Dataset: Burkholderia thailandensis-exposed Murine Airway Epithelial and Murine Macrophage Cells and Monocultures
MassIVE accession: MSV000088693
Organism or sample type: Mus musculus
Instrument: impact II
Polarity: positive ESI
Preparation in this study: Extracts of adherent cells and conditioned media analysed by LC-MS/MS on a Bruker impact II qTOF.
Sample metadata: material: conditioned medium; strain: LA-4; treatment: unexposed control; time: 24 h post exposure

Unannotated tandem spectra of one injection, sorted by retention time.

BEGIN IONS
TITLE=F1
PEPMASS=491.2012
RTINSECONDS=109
114.037 146
144.065 59
160.042 999
162.076 155
176.071 165
217.064 124
220.043 54
271.128 92
289.139 176
307.149 105
335.106 61
411.683 46
482.195 74
491.200 238
END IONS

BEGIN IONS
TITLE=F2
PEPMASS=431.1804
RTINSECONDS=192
102.055 30
114.037 153
127.039 75
160.043 999
162.076 140
186.076 142
204.086 95
217.064 98
335.106 66
366.187 120
END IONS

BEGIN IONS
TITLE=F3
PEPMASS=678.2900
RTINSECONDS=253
147.092 999
359.100 198
457.226 34
678.290 776
END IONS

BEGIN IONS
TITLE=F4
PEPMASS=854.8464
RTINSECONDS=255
147.092 701
309.127 103
353.117 382
359.101 633
636.273 38
678.290 999
END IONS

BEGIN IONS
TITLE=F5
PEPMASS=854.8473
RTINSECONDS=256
147.092 718
309.127 101
353.117 401
359.101 741
635.769 42
678.291 999
END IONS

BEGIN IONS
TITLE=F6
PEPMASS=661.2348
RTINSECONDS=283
128.053 89
136.076 38
160.043 89
174.058 371
177.103 73
263.121 69
309.127 999
353.116 160
END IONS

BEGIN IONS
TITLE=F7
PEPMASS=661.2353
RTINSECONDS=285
128.053 93
136.076 39
160.043 88
174.059 353
177.102 67
263.121 75
309.127 999
353.116 175
END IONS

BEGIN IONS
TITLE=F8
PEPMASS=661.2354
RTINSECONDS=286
128.053 89
136.076 37
160.043 83
174.058 363
177.102 70
263.121 75
309.127 999
353.117 169
END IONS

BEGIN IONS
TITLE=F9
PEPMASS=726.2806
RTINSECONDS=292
116.071 161
160.043 517
174.059 435
177.102 90
217.065 86
253.131 326
309.127 409
331.110 149
353.117 999
375.099 305
376.102 61
END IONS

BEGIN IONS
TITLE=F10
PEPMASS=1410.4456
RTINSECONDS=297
160.043 44
309.127 62
353.117 999
354.120 196
705.226 172
1057.337 35
END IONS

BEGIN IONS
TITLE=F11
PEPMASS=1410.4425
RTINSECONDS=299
160.043 47
309.127 71
353.117 999
354.120 189
705.225 177
1057.336 35
END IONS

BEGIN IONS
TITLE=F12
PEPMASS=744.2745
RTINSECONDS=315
160.043 999
176.071 488
309.126 43
335.107 291
338.172 117
353.115 53
577.227 95
741.388 156
END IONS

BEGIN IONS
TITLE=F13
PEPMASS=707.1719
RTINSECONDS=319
114.038 41
128.053 126
160.043 689
174.058 537
177.103 106
217.065 109
309.127 511
353.116 999
END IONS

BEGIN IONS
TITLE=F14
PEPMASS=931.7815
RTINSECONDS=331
160.043 200
162.077 33
261.022 34
335.106 32
355.064 999
577.225 136
658.273 56
END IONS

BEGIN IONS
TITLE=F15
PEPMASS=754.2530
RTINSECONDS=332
144.066 35
160.043 436
162.076 141
163.108 47
176.071 112
193.097 33
217.064 56
261.022 102
335.106 115
337.139 86
355.064 999
577.224 204
658.277 48
END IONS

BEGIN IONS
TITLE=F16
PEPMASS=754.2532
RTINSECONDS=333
160.043 418
162.076 125
176.071 101
193.097 34
217.065 57
261.022 96
335.107 92
337.140 59
355.064 999
577.225 270
658.276 40
END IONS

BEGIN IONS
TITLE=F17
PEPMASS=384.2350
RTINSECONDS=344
80.053 31
89.060 132
98.060 31
114.037 310
126.055 63
133.086 149
160.043 999
162.076 181
176.071 149
202.032 34
217.065 130
335.107 79
END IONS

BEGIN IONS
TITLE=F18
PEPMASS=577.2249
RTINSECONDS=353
114.037 98
133.086 44
144.066 110
160.043 999
162.077 278
176.070 206
217.064 223
220.043 88
335.106 127
355.063 97
577.225 284
END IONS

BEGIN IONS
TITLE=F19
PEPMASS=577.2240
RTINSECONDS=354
114.037 108
144.066 96
160.043 999
162.076 250
176.071 176
217.064 188
220.043 86
335.106 113
497.706 54
577.225 380
END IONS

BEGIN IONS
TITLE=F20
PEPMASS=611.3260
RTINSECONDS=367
89.060 217
133.086 156
611.324 999
END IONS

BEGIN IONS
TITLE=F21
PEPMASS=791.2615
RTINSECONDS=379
90.055 32
160.043 999
176.071 82
217.065 220
220.043 77
266.103 62
335.107 274
367.133 498
425.139 596
END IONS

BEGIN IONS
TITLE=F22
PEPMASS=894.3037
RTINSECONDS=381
90.055 67
160.043 664
208.097 108
217.064 135
220.043 42
309.127 76
335.107 223
353.117 93
367.133 999
END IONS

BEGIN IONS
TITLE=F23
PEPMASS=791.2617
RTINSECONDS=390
114.037 38
160.043 999
176.071 95
200.038 35
217.064 228
220.043 89
266.103 66
335.106 279
367.132 403
425.138 681
END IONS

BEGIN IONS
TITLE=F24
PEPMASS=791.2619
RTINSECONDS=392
116.070 36
160.043 999
176.071 90
200.038 39
208.098 41
217.064 226
220.043 77
266.103 67
335.106 265
367.132 335
425.138 639
END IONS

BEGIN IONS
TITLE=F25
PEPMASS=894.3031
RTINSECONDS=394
90.055 48
160.043 692
176.072 40
208.097 88
217.066 121
220.044 40
309.128 74
335.108 212
353.118 90
367.133 999
END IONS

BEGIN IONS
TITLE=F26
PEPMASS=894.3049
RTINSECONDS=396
90.055 55
160.043 738
176.070 32
208.097 93
217.065 125
220.043 40
309.127 95
335.107 218
353.117 125
367.132 999
END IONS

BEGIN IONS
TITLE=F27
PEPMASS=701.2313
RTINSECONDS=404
90.055 83
114.037 36
160.043 761
176.070 59
217.064 260
220.043 84
234.059 50
335.106 207
367.132 999
END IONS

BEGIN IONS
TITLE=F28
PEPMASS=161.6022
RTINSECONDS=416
82.065 48
87.026 183
114.037 999
160.043 697
END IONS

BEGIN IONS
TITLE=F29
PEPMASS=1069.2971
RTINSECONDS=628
86.097 533
102.055 667
120.081 954
173.129 567
216.098 999
241.083 502
288.155 469
312.119 632
441.163 522
END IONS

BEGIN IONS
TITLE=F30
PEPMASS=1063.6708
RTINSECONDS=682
104.107 743
184.074 999
502.330 50
520.340 628
526.331 43
544.340 594
1063.670 924
END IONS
